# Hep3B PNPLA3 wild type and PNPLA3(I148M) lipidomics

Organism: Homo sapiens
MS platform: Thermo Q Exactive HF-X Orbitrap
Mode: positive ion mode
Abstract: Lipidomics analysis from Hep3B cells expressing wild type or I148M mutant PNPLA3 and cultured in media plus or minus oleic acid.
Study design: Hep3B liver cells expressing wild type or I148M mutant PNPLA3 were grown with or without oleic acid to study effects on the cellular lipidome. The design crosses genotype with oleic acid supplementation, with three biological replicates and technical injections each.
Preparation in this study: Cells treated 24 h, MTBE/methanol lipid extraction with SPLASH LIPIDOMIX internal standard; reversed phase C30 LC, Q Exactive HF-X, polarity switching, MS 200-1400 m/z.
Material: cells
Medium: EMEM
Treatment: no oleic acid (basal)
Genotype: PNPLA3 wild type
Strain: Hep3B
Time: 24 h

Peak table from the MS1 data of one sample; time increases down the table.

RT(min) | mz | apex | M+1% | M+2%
11.69 | 1511.1768 | 4.8e6 | 85 | 30
11.69 | 1495.1430 | 1.7e6 | - | -
11.69 | 1596.1182 | 1.5e6 | - | -
11.69 | 797.6508 | 1.3e6 | - | -
11.69 | 799.5502 | 9.6e5 | - | -
11.71 | 753.5329 | 5.3e6 | - | -
11.71 | 753.5490 | 3.8e6 | - | -
11.71 | 615.5345 | 2.5e6 | - | -
11.71 | 1485.1594 | 2.4e6 | 78 | -
11.71 | 892.5895 | 2.2e6 | - | -
11.71 | 760.7089 | 1.4e6 | - | -
11.71 | 1591.1586 | 1.4e6 | - | -
11.71 | 753.9899 | 1.3e6 | - | -
11.71 | 613.5200 | 9.7e5 | - | -
11.71 | 875.5632 | 9.4e5 | - | -
11.72 | 1506.2223 | 5.6e6 | 81 | 48
11.72 | 1473.1597 | 1.9e6 | 93 | 45
11.72 | 1565.1431 | 1.7e6 | - | -
11.73 | 759.6940 | 2.8e6 | - | -
11.73 | 313.2738 | 1.6e6 | - | -
11.73 | 1466.1123 | 1.1e6 | - | -
11.73 | 784.1872 | 9.8e5 | - | -
11.73 | 886.6314 | 9.3e5 | - | -
11.75 | 791.5707 | 2.1e6 | - | -
11.76 | 1504.1317 | 2.5e6 | 97 | -
11.76 | 690.5411 | 1.6e6 | - | -
11.76 | 861.6196 | 1.5e6 | - | -
11.76 | 863.5632 | 1.3e6 | - | -
11.76 | 786.5473 | 1.0e6 | - | -
11.78 | 830.5670 | 3.8e6 | 45 | -
11.78 | 1568.1629 | 3.5e6 | 108 | 46
11.78 | 1555.1486 | 2.3e6 | - | -
11.78 | 1563.2036 | 1.7e6 | 57 | -
11.78 | 753.2348 | 1.3e6 | - | -
11.79 | 1530.1481 | 7.0e6 | 91 | 56
11.79 | 750.5811 | 2.2e6 | - | -
11.79 | 751.6005 | 2.0e6 | - | -
11.79 | 1560.1742 | 1.1e6 | 143 | -
11.81 | 1499.1762 | 6.4e6 | 91 | 47
11.81 | 880.5901 | 3.9e6 | 63 | -
11.81 | 1052.7092 | 3.5e6 | 70 | -
11.82 | 784.6700 | 3.8e6 | - | -
11.82 | 214.3643 | 2.6e6 | - | -
11.82 | 1592.1606 | 2.0e6 | 89 | 89
11.82 | 605.5418 | 8.1e5 | - | -
11.84 | 1492.1299 | 3.1e6 | 111 | 64
11.84 | 1554.1442 | 2.5e6 | - | -
11.84 | 1562.1941 | 1.8e6 | - | -
11.84 | 666.6573 | 6.5e5 | - | -
11.85 | 794.5940 | 4.4e6 | 43 | -
11.85 | 777.5638 | 2.9e6 | - | -
11.85 | 778.2022 | 2.5e6 | - | -
11.85 | 791.0465 | 2.2e6 | - | -
11.85 | 1595.1823 | 1.9e6 | - | -
11.85 | 570.5475 | 1.9e6 | 40 | -
11.85 | 826.5587 | 1.5e6 | - | -
11.85 | 822.5401 | 1.4e6 | - | -
11.85 | 779.1931 | 1.3e6 | - | -
11.85 | 801.9074 | 8.5e5 | - | -
11.86 | 1556.1624 | 3.5e6 | 72 | 25
11.86 | 740.6443 | 2.7e6 | - | -
11.86 | 752.5691 | 2.5e6 | - | -
11.86 | 1521.1553 | 1.9e6 | - | -
11.86 | 1496.1466 | 1.7e6 | - | -
11.86 | 743.6039 | 1.7e6 | - | -
11.86 | 741.6349 | 1.4e6 | - | -
11.86 | 886.6316 | 1.3e6 | - | -
11.86 | 710.5593 | 1.3e6 | - | -
11.86 | 803.5795 | 1.1e6 | - | -
11.88 | 1528.1231 | 1.5e6 | - | -
11.89 | 339.2892 | 6.9e6 | 26 | -
11.89 | 341.3049 | 5.1e6 | 23 | -
11.89 | 601.5186 | 4.7e6 | - | -
11.89 | 820.6086 | 3.4e6 | 55 | -
11.89 | 367.3205 | 3.2e6 | - | -
11.89 | 1488.0989 | 2.4e6 | 95 | 59
11.89 | 792.0617 | 1.1e6 | - | -
11.89 | 746.9513 | 7.5e5 | - | -
11.89 | 685.2021 | 6.5e5 | - | -
11.91 | 1519.1462 | 3.6e6 | 67 | -
11.91 | 1553.1323 | 1.9e6 | - | -
11.91 | 1574.1147 | 1.5e6 | - | -
11.91 | 817.3865 | 8.6e5 | - | -
11.92 | 1508.0674 | 3.1e6 | 69 | 70
11.92 | 1470.0521 | 1.1e6 | 77 | 81
11.92 | 765.5238 | 8.5e5 | - | -
11.92 | 703.5414 | 7.9e5 | - | -
11.92 | 803.8973 | 7.5e5 | - | -
11.94 | 1512.0978 | 4.4e6 | 91 | 86
11.94 | 1550.1158 | 4.3e6 | 92 | 79
11.94 | 1538.1088 | 2.1e6 | 87 | 91
11.94 | 1655.1089 | 2.0e6 | 140 | 76
11.94 | 1537.0965 | 1.3e6 | - | -
11.94 | 1524.1011 | 1.1e6 | 138 | -
11.94 | 684.2028 | 1.1e6 | - | -
11.94 | 591.5341 | 1.0e6 | - | -
11.95 | 1532.0658 | 5.2e6 | 105 | 105
11.95 | 930.6054 | 4.0e6 | 59 | -
11.95 | 1576.1299 | 2.5e6 | 95 | -
11.95 | 760.3721 | 1.4e6 | - | -
11.95 | 1575.1185 | 1.2e6 | - | -
11.95 | 814.6119 | 1.0e6 | - | -
11.95 | 778.8991 | 8.6e5 | - | -
11.95 | 761.3647 | 8.2e5 | - | -
11.97 | 653.5498 | 2.7e6 | 56 | -
11.97 | 563.5030 | 2.6e6 | 42 | -
11.97 | 818.6055 | 1.9e6 | - | -
11.97 | 214.3668 | 1.9e6 | - | -
11.97 | 1558.0814 | 1.2e6 | 69 | -
11.97 | 911.5629 | 1.2e6 | - | -
11.97 | 800.5437 | 1.2e6 | - | -
11.97 | 1499.0823 | 9.1e5 | - | -
11.97 | 726.5028 | 7.4e5 | - | -
11.98 | 818.5676 | 1.9e6 | 71 | -
11.98 | 913.5779 | 1.6e6 | 49 | -
11.98 | 810.5108 | 9.9e5 | - | -
11.98 | 1496.0673 | 9.7e5 | 121 | -
11.98 | 852.5726 | 7.1e5 | - | -
11.99 | 824.6073 | 2.2e6 | - | -
11.99 | 793.5930 | 2.2e6 | - | -
11.99 | 1579.1472 | 9.7e5 | - | -
11.99 | 1476.0973 | 8.9e5 | - | -
11.99 | 763.5660 | 6.4e5 | - | -
12.01 | 693.5617 | 1.2e6 | - | -
12.01 | 744.6043 | 6.3e5 | - | -
12.02 | 570.4572 | 1.7e6 | - | -
12.02 | 1541.1314 | 1.2e6 | - | -
12.04 | 724.5276 | 6.7e6 | 52 | 14
12.04 | 589.5188 | 3.2e6 | 35 | -
12.04 | 790.5365 | 2.1e6 | 47 | -
12.04 | 752.5206 | 1.1e6 | - | -
12.04 | 762.5639 | 1.1e6 | - | -
12.04 | 850.5593 | 9.0e5 | - | -
12.05 | 702.5356 | 1.2e6 | - | -
12.05 | 1486.0782 | 9.5e5 | - | -
12.05 | 1548.1008 | 8.2e5 | 61 | -
12.05 | 777.6013 | 7.8e5 | - | -
12.07 | 792.5897 | 3.6e6 | - | -
12.07 | 692.5585 | 2.7e6 | - | -
12.07 | 716.5571 | 2.0e6 | - | -
12.07 | 639.5337 | 1.2e6 | 61 | -
12.07 | 1528.1198 | 7.7e5 | - | -
12.07 | 575.5024 | 7.5e5 | - | -
12.08 | 713.6554 | 2.3e6 | 61 | -
12.08 | 1500.0963 | 1.5e6 | 91 | 53
12.08 | 1306.0634 | 1.2e6 | 114 | -
12.08 | 1344.0804 | 1.0e6 | 100 | -
12.08 | 1564.1264 | 1.0e6 | 72 | 54
12.08 | 672.5251 | 8.4e5 | - | -
12.08 | 1277.8093 | 6.9e5 | 77 | -
12.08 | 825.6090 | 6.1e5 | - | -
12.10 | 264.2683 | 3.2e6 | 20 | -
12.10 | 502.4979 | 3.0e6 | 42 | -
12.10 | 880.5904 | 1.2e6 | - | -
12.10 | 1076.0323 | 9.4e5 | 87 | -
12.10 | 1522.0809 | 9.2e5 | 96 | -
12.10 | 282.2788 | 8.3e5 | - | -
12.10 | 802.5353 | 7.1e5 | - | -
12.10 | 1485.0724 | 6.8e5 | - | -
12.10 | 765.5240 | 6.1e5 | - | -
12.10 | 1313.1066 | 6.1e5 | - | -
12.11 | 1098.0131 | 6.1e6 | 69 | 32
12.11 | 613.5187 | 4.3e6 | 45 | -
12.11 | 576.4749 | 2.2e6 | 41 | -
12.11 | 776.5167 | 1.7e6 | - | -
12.11 | 666.6007 | 8.2e5 | - | -
12.11 | 1124.9768 | 7.5e5 | - | -
12.11 | 1509.0719 | 7.3e5 | - | -
12.11 | 1507.1451 | 6.3e5 | - | -
12.12 | 665.6550 | 1.9e6 | - | -
12.12 | 582.5566 | 1.7e6 | 32 | -
12.12 | 565.5188 | 8.6e5 | 39 | -
12.12 | 890.6564 | 8.2e5 | - | -
12.12 | 891.6590 | 7.9e5 | - | -
12.12 | 693.6863 | 7.6e5 | - | -
12.14 | 864.5742 | 1.6e6 | 69 | -
12.14 | 657.5928 | 1.1e6 | - | -
12.14 | 227.0701 | 1.1e6 | - | -
12.14 | 1078.7254 | 8.5e5 | 101 | -
12.14 | 767.6281 | 5.5e5 | - | -
12.17 | 526.5194 | 8.3e5 | - | -
12.18 | 685.6240 | 7.4e6 | - | -
12.18 | 918.6071 | 1.6e6 | 54 | -
12.18 | 641.5494 | 1.2e6 | 60 | -
12.18 | 556.4417 | 1.1e6 | - | -
12.18 | 719.6079 | 1.0e6 | - | -
12.18 | 920.6190 | 8.5e5 | - | -
12.18 | 246.1010 | 7.4e5 | - | -
12.20 | 526.4312 | 1.9e6 | 34 | -
12.20 | 591.5343 | 1.6e6 | 45 | -
12.20 | 665.5984 | 1.4e6 | - | -
12.20 | 683.6082 | 1.3e6 | 52 | -
12.20 | 584.4730 | 1.2e6 | - | -
12.20 | 1628.1102 | 6.8e5 | 87 | -
12.20 | 468.3891 | 6.0e5 | - | -
12.20 | 852.5071 | 5.5e5 | - | -
12.21 | 836.5435 | 4.7e6 | - | -
12.21 | 776.5439 | 3.6e6 | 53 | 15
12.21 | 682.6532 | 2.2e6 | 27 | -
12.21 | 886.6315 | 2.0e6 | 62 | -
12.21 | 667.6132 | 1.8e6 | - | -
12.21 | 784.6505 | 1.2e6 | - | -
12.21 | 617.5502 | 8.6e5 | - | -
12.21 | 571.4606 | 6.6e5 | - | -
12.21 | 894.6055 | 5.9e5 | - | -
12.21 | 833.6531 | 5.8e5 | - | -
12.23 | 644.4936 | 9.5e5 | - | -
12.23 | 778.5994 | 7.4e5 | - | -
12.24 | 686.6274 | 3.6e6 | 31 | -
12.24 | 702.6514 | 1.1e6 | - | -
12.24 | 707.6049 | 9.3e5 | 55 | -
12.24 | 860.5408 | 6.6e5 | - | -
12.24 | 730.6819 | 6.5e5 | - | -
12.24 | 707.4906 | 5.9e5 | - | -
12.26 | 681.6502 | 4.9e6 | - | -
12.26 | 614.4834 | 1.9e6 | - | -
12.26 | 804.5502 | 9.1e5 | - | -
12.26 | 666.6584 | 8.3e5 | 47 | -
12.26 | 791.5709 | 6.6e5 | - | -
12.27 | 713.6555 | 2.2e6 | - | -
12.27 | 844.5840 | 1.9e6 | 54 | -
12.27 | 745.6559 | 1.6e6 | - | -
12.27 | 658.5095 | 1.4e6 | - | -
12.27 | 482.4051 | 1.3e6 | - | -
12.27 | 608.5245 | 1.1e6 | - | -
12.27 | 540.4469 | 9.3e5 | - | -
12.27 | 728.5205 | 6.2e5 | - | -
12.27 | 438.3786 | 5.7e5 | - | -
12.29 | 512.4156 | 1.1e6 | - | -
12.29 | 699.6027 | 1.0e6 | 54 | -
12.29 | 668.6167 | 8.4e5 | - | -
12.29 | 613.4803 | 6.9e5 | - | -
12.30 | 718.6456 | 1.0e6 | - | -
12.30 | 828.6222 | 9.7e5 | 59 | -
12.30 | 729.6594 | 9.6e5 | - | -
12.30 | 628.4991 | 9.5e5 | - | -
12.30 | 742.5728 | 8.8e5 | - | -
12.31 | 832.5822 | 6.2e6 | 60 | -
12.31 | 820.5805 | 2.2e6 | 58 | -
12.31 | 723.6014 | 1.8e6 | 49 | -
12.31 | 274.2737 | 1.4e6 | - | -
12.33 | 769.5938 | 4.4e6 | - | -
12.33 | 496.4203 | 8.4e5 | - | -
12.36 | 823.5441 | 8.7e5 | - | -
12.36 | 883.6022 | 7.7e5 | - | -
12.38 | 586.5166 | 9.2e5 | - | -
12.38 | 1209.7841 | 8.8e5 | - | -
12.39 | 718.5737 | 5.9e6 | 50 | 17
12.39 | 856.5821 | 3.8e6 | 79 | -
12.39 | 577.5186 | 1.5e6 | - | -
12.39 | 744.5890 | 1.5e6 | 45 | -
12.39 | 770.5974 | 9.1e5 | - | -
12.39 | 764.5213 | 9.1e5 | - | -
12.40 | 655.5655 | 5.2e6 | 54 | -
12.40 | 564.5345 | 3.8e6 | 31 | -
12.40 | 546.5241 | 3.4e6 | 31 | -
12.40 | 772.5224 | 1.8e6 | - | -
12.40 | 725.8563 | 1.2e6 | - | -
12.40 | 737.4242 | 1.1e6 | - | -
12.42 | 932.6218 | 6.0e6 | 54 | -
12.42 | 740.4226 | 4.3e6 | - | -
12.42 | 728.7849 | 4.0e6 | - | -
12.42 | 1570.1759 | 4.0e6 | 78 | -
12.42 | 1568.1607 | 2.6e6 | 98 | -
12.42 | 757.6210 | 2.3e6 | 42 | -
12.42 | 915.5946 | 2.0e6 | 63 | -
12.42 | 729.7761 | 1.8e6 | - | -
12.42 | 741.4392 | 1.7e6 | - | -
12.42 | 1476.0979 | 1.7e6 | 86 | -
12.43 | 1544.1605 | 3.4e6 | - | -
12.43 | 1465.1694 | 2.9e6 | 76 | -
12.43 | 1518.1450 | 2.8e6 | 100 | -
12.43 | 1516.1294 | 2.3e6 | 79 | -
12.43 | 1594.1765 | 2.0e6 | 104 | -
12.43 | 601.5187 | 1.7e6 | - | -
12.45 | 734.2093 | 2.3e6 | - | -
12.46 | 889.5797 | 3.5e6 | 75 | -
12.46 | 1502.1147 | 3.1e6 | 143 | 63
12.46 | 1491.1862 | 1.6e6 | 113 | -
12.48 | 1649.1560 | 2.4e6 | 112 | -
12.52 | 761.6512 | 6.8e6 | - | -
12.52 | 214.3628 | 4.9e6 | - | -
12.52 | 1529.1334 | 3.3e6 | 51 | -
12.52 | 864.6390 | 2.0e6 | - | -
12.52 | 1139.3617 | 1.8e6 | - | -
12.52 | 302.7884 | 1.5e6 | - | -
12.54 | 1151.8648 | 3.0e6 | - | -
12.54 | 761.1979 | 2.1e6 | - | -
12.55 | 651.5350 | 4.6e6 | 67 | -
12.55 | 761.9832 | 2.3e6 | - | -
12.55 | 1526.1149 | 2.2e6 | 128 | -
12.56 | 760.7351 | 4.5e6 | - | -
12.56 | 894.6078 | 1.5e6 | - | -
12.56 | 551.5042 | 1.1e6 | - | -
12.58 | 760.4567 | 4.6e6 | 54 | -
12.58 | 780.0592 | 2.5e6 | - | -
12.58 | 735.6118 | 1.6e6 | - | -
12.59 | 1524.1755 | 5.0e6 | - | -
12.59 | 1578.1462 | 3.2e6 | 99 | 59
12.59 | 1531.6483 | 2.7e6 | 70 | -
12.59 | 761.2120 | 2.4e6 | - | -
12.61 | 755.4777 | 6.9e6 | - | -
12.61 | 767.7728 | 6.5e6 | - | -
12.61 | 780.1905 | 3.0e6 | - | -
12.61 | 793.0893 | 2.8e6 | - | -
12.61 | 1151.3651 | 2.5e6 | - | -
12.61 | 761.9619 | 2.0e6 | - | -
12.61 | 1521.2828 | 1.6e6 | - | -
12.61 | 781.1805 | 1.5e6 | - | -
12.62 | 795.5703 | 6.0e6 | 31 | -
12.62 | 214.3666 | 3.6e6 | - | -
12.62 | 771.5744 | 2.7e6 | - | -
12.62 | 728.6040 | 2.5e6 | - | -
12.62 | 1453.1035 | 2.2e6 | - | -
12.62 | 1533.1578 | 2.2e6 | - | -
12.64 | 1545.1617 | 3.2e6 | - | -
12.64 | 910.6465 | 2.6e6 | - | -
12.64 | 761.4379 | 2.4e6 | - | -
12.64 | 779.5585 | 2.1e6 | - | -
12.64 | 1550.1950 | 1.6e6 | - | -
12.65 | 790.6130 | 4.0e6 | - | -
12.65 | 1164.8748 | 2.2e6 | - | -
12.67 | 798.5403 | 2.8e6 | - | -
12.67 | 1542.1442 | 2.7e6 | 89 | -
12.67 | 1581.1663 | 1.5e6 | - | -
12.68 | 1549.1885 | 6.3e6 | - | -
12.68 | 1573.1965 | 5.2e6 | 49 | -
12.68 | 1452.1021 | 1.7e6 | - | -
12.68 | 825.6184 | 1.1e6 | - | -
12.70 | 760.7363 | 2.9e6 | - | -
12.71 | 786.5153 | 4.8e6 | - | -
12.71 | 786.5322 | 4.0e6 | - | -
12.71 | 865.5784 | 2.0e6 | - | -
12.71 | 754.6165 | 1.8e6 | - | -
12.72 | 882.6062 | 6.8e6 | 48 | -
12.72 | 605.5499 | 6.6e6 | 48 | -
12.72 | 1572.1925 | 6.3e6 | - | -
12.72 | 814.5596 | 5.4e6 | 52 | -
12.72 | 1507.1423 | 3.2e6 | 48 | -
12.72 | 750.5426 | 2.4e6 | - | -
12.72 | 760.1808 | 1.7e6 | - | -
12.72 | 786.4679 | 1.0e6 | - | -
12.74 | 1436.0688 | 6.1e6 | 84 | 62
12.74 | 302.7937 | 1.3e6 | - | -
12.74 | 761.7382 | 1.2e6 | - | -
12.77 | 740.5195 | 5.0e6 | 37 | -
12.77 | 761.6512 | 3.9e6 | - | -
12.78 | 1001.9053 | 1.8e6 | - | -
12.80 | 1500.1005 | 1.5e6 | - | -
12.80 | 302.7889 | 1.1e6 | - | -
12.81 | 1531.1498 | 6.7e6 | 59 | -
12.81 | 1596.1914 | 2.4e6 | - | -
12.81 | 920.6214 | 2.3e6 | - | -
12.81 | 537.5353 | 1.3e6 | - | -
12.81 | 787.0113 | 1.2e6 | - | -
12.83 | 1488.0967 | 6.8e6 | 94 | 45
12.83 | 963.9050 | 5.9e6 | 59 | -
12.83 | 786.6670 | 5.7e6 | - | -
12.83 | 766.5358 | 5.4e6 | 38 | -
12.83 | 1570.1774 | 3.9e6 | 102 | -
12.83 | 643.5657 | 2.1e6 | - | -
12.83 | 760.7122 | 2.1e6 | - | -
12.83 | 1465.0945 | 1.2e6 | - | -
12.84 | 838.6225 | 6.1e6 | - | -
12.84 | 809.5872 | 4.2e6 | - | -
12.84 | 1526.1144 | 1.4e6 | 131 | -
12.84 | 667.6139 | 7.7e5 | - | -
12.86 | 1597.1970 | 2.4e6 | 59 | -
12.86 | 665.6552 | 8.6e5 | - | -
12.87 | 832.5814 | 3.5e6 | 53 | -
12.87 | 682.6525 | 9.4e5 | - | -
12.89 | 866.5880 | 4.1e6 | 58 | -
12.89 | 839.6247 | 1.4e6 | - | -
12.89 | 864.5756 | 1.0e6 | - | -
12.90 | 1486.0836 | 5.2e6 | 104 | -
12.90 | 1000.8998 | 2.7e6 | - | -
12.90 | 654.5531 | 1.4e6 | - | -
12.90 | 794.5247 | 1.2e6 | - | -
12.90 | 1605.1655 | 1.1e6 | - | -
12.92 | 852.5071 | 1.3e6 | - | -
12.93 | 986.8856 | 2.1e6 | - | -
12.94 | 1578.1478 | 6.1e6 | 100 | 76
12.94 | 1931.3714 | 2.0e6 | 75 | -
12.94 | 768.7077 | 1.9e6 | - | -
12.94 | 1536.6002 | 1.9e6 | - | -
12.94 | 1541.1186 | 1.7e6 | - | -
12.94 | 1516.1271 | 1.5e6 | - | -
12.94 | 1916.8937 | 1.4e6 | 116 | -
12.94 | 1604.1604 | 1.1e6 | - | -
12.94 | 1929.8999 | 1.1e6 | - | -
12.94 | 1561.1014 | 1.1e6 | - | -
12.96 | 790.5301 | 6.0e6 | 69 | -
12.96 | 579.5344 | 3.4e6 | 43 | -
12.96 | 1005.8575 | 2.0e6 | 78 | -
12.96 | 341.3050 | 1.5e6 | - | -
12.96 | 783.6369 | 1.0e6 | - | -
12.96 | 571.4606 | 8.7e5 | - | -
12.97 | 631.5652 | 2.8e6 | 44 | -
12.97 | 1502.1150 | 2.5e6 | 101 | -
12.97 | 806.5054 | 1.9e6 | - | -
